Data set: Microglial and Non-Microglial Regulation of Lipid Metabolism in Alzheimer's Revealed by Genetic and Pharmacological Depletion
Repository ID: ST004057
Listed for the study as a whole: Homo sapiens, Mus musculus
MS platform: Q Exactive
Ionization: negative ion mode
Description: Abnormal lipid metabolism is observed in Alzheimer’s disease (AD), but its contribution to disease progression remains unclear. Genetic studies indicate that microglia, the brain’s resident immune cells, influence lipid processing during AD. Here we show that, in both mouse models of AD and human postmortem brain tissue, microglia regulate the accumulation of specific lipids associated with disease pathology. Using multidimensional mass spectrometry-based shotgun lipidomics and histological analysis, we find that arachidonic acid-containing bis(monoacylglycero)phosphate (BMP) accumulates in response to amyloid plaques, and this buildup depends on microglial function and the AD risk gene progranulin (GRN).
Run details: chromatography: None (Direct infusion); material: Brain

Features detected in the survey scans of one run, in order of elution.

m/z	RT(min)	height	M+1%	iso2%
913.460	2.93	6.2e3	-	-
568.445	2.93	5.0e3	-	-
798.555	2.94	4.6e4	-	-
876.665	2.94	1.4e4	56	-
880.607	2.94	1.4e4	-	-
888.663	2.94	1.3e4	-	-
946.577	2.94	1.0e4	-	-
819.547	2.94	1.0e4	-	-
832.514	2.94	9.3e3	-	-
781.556	2.94	8.9e3	-	-
779.477	2.94	7.8e3	-	-
851.588	2.94	6.1e3	-	-
845.606	2.94	6.1e3	-	-
725.449	2.95	3.8e4	-	-
888.554	2.95	3.2e4	-	-
783.489	2.95	2.9e4	-	-
780.513	2.95	2.8e4	-	-
817.574	2.95	2.1e4	29	-
780.564	2.95	2.1e4	-	-
839.635	2.95	1.8e4	-	-
867.545	2.95	1.8e4	-	-
763.521	2.95	1.4e4	-	-
916.506	2.95	1.3e4	-	-
904.514	2.95	1.2e4	-	-
715.564	2.95	1.2e4	-	-
815.552	2.95	1.2e4	-	-
858.654	2.95	1.1e4	-	-
861.545	2.95	1.1e4	-	-
849.593	2.95	1.0e4	-	-
813.517	2.95	9.5e3	67	-
805.471	2.95	9.2e3	-	-
813.540	2.95	8.9e3	-	-
903.602	2.95	8.9e3	-	-
877.528	2.95	8.6e3	-	-
565.366	2.95	8.1e3	-	-
732.550	2.95	7.9e3	-	-
847.502	2.95	7.5e3	-	-
783.567	2.95	7.5e3	-	-
758.566	2.95	7.0e3	-	-
627.528	2.95	6.9e3	-	-
751.581	2.95	6.6e3	-	-
529.459	2.95	6.2e3	-	-
838.537	2.96	8.2e3	-	-
834.575	2.96	7.0e3	-	-
842.586	2.96	1.2e4	-	-
523.192	2.97	5.5e3	-	-
902.634	2.98	6.8e3	-	-
629.488	2.99	8.0e4	31	28
657.519	2.99	8.0e4	49	24
766.392	2.99	7.8e4	-	-
736.390	2.99	7.5e4	35	29
886.919	2.99	7.4e4	-	-
716.520	2.99	7.2e4	47	11
934.938	2.99	7.1e4	-	-
766.512	2.99	7.0e4	-	-
798.480	2.99	6.6e4	53	32
679.504	2.99	6.6e4	34	-
524.275	2.99	6.5e4	41	-
992.919	2.99	6.5e4	-	-
879.602	2.99	6.5e4	-	-
892.925	2.99	6.4e4	-	-
782.486	2.99	6.4e4	-	-
804.934	2.99	6.2e4	-	-
958.916	2.99	6.0e4	-	-
970.916	2.99	5.7e4	-	-
804.507	2.99	5.7e4	59	-
558.403	2.99	5.5e4	34	-
837.532	2.99	5.5e4	-	-
681.471	2.99	5.4e4	43	32
869.562	2.99	5.4e4	-	-
842.929	2.99	5.4e4	-	-
688.946	2.99	5.2e4	-	-
736.501	2.99	5.2e4	36	106
808.500	2.99	5.2e4	70	-
968.940	2.99	5.1e4	-	-
855.501	2.99	5.0e4	-	-
819.627	2.99	5.0e4	-	-
754.571	2.99	4.9e4	47	-
780.527	2.99	4.8e4	58	36
784.501	2.99	4.8e4	53	-
760.510	2.99	4.8e4	-	-
779.559	2.99	4.8e4	-	-
764.533	2.99	4.7e4	-	-
544.314	2.99	4.6e4	-	-
779.575	2.99	4.6e4	-	-
758.485	2.99	4.6e4	42	-
852.838	2.99	4.5e4	-	-
793.595	2.99	4.5e4	-	-
952.928	2.99	4.5e4	-	-
843.546	2.99	4.5e4	46	-
530.299	2.99	4.5e4	-	-
904.926	2.99	4.4e4	-	-
863.561	2.99	4.3e4	-	-
865.498	2.99	4.3e4	56	-
926.928	2.99	4.1e4	-	-
866.542	2.99	4.1e4	-	-
825.498	2.99	4.1e4	-	-
542.372	2.99	4.0e4	-	-
763.565	2.99	4.0e4	-	-
870.554	2.99	4.0e4	-	-
